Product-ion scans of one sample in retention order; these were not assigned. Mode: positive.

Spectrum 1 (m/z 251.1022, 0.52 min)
MZ         abundance
119.0487   10
132.0935   8
133.0513   13
134.0601   7
137.0452   58
150.0564   8
188.0943   14
189.0732   12
189.1016   37
205.0229   8
206.0939   10
215.0787   18
229.0127   11
251.1000   100

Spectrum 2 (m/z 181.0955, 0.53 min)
MZ         abundance
135.0685   3
136.0763   6
163.0862   58
163.1212   6
164.0846   4
165.0550   4
181.0971   100

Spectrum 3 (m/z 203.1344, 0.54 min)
MZ         abundance
86.0963    100
87.0966    8
89.1055    10
101.9702   9
101.9965   10
103.1210   8
144.0697   30
155.9970   11
157.0739   11
158.0796   10
159.1114   9
176.1438   10
184.0783   9
185.1740   12

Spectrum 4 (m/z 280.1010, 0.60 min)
MZ         abundance
83.9758    7
84.0455    13
104.0538   31
120.0786   29
121.0313   5
133.0309   26
136.0768   10
140.0378   6
150.0585   100
152.0482   7
163.0712   5
168.0630   11
216.0706   16
262.0750   16

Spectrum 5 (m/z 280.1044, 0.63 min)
MZ         abundance
84.0430    15
104.0520   20
106.0483   4
120.0793   11
130.0483   15
133.0324   11
150.0213   6
150.0582   100
151.0605   7
164.0715   5
216.0709   15
238.9367   4
262.0742   12
280.1012   6

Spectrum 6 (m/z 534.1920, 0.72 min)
MZ         abundance
120.0756   6
147.0084   6
188.0704   13
204.0327   13
216.8939   7
222.0467   24
367.1398   7
369.0444   7
369.1091   100
370.1097   22
371.1168   6
387.1225   54
391.0959   18
392.0954   7

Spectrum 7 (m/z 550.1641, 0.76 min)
MZ         abundance
120.0832   27
132.8620   12
149.0536   10
159.0019   11
176.0188   10
188.0774   12
208.9809   11
238.0170   10
339.0770   11
367.0776   14
369.1093   12
385.0840   100
386.0757   11
388.0864   16

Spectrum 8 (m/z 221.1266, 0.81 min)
MZ         abundance
123.0444   8
135.0468   14
138.1183   8
158.0603   12
171.0572   8
175.0421   9
175.0868   14
186.0919   7
193.0657   12
203.1172   91
203.1560   12
204.1208   28
205.1892   8
221.1272   100

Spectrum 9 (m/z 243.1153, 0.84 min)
MZ         abundance
117.0520   7
120.0820   33
127.0486   71
129.0554   9
136.0996   8
145.1177   7
149.1060   10
152.0958   28
166.0851   15
167.0860   7
179.1184   7
219.0409   9
241.0975   11
243.1126   100

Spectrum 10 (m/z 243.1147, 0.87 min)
MZ         abundance
84.0445    5
117.0532   6
123.0958   8
127.0481   77
128.0546   20
136.1037   10
137.1089   7
152.0949   9
157.0180   7
165.1008   6
166.0900   26
178.0013   5
225.0993   17
243.1131   100

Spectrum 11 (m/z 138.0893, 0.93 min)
MZ         abundance
95.0276    12
113.0276   15
117.0413   10
126.0437   44
135.0542   8
135.9814   7
138.0911   100

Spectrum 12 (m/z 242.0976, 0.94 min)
MZ         abundance
81.0456    17
89.0585    15
123.0895   19
124.0640   19
126.0068   17
151.0832   15
152.0908   30
153.0947   14
174.0143   19
177.1020   16
188.0824   20
201.0415   23
225.1033   26
242.0947   100

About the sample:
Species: Homo sapiens
Instrument: maXis
Study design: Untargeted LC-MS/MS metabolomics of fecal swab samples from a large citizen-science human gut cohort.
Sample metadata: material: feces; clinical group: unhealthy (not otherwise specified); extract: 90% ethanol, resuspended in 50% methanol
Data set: AmericanGut3K dataset
Tags: Fecal
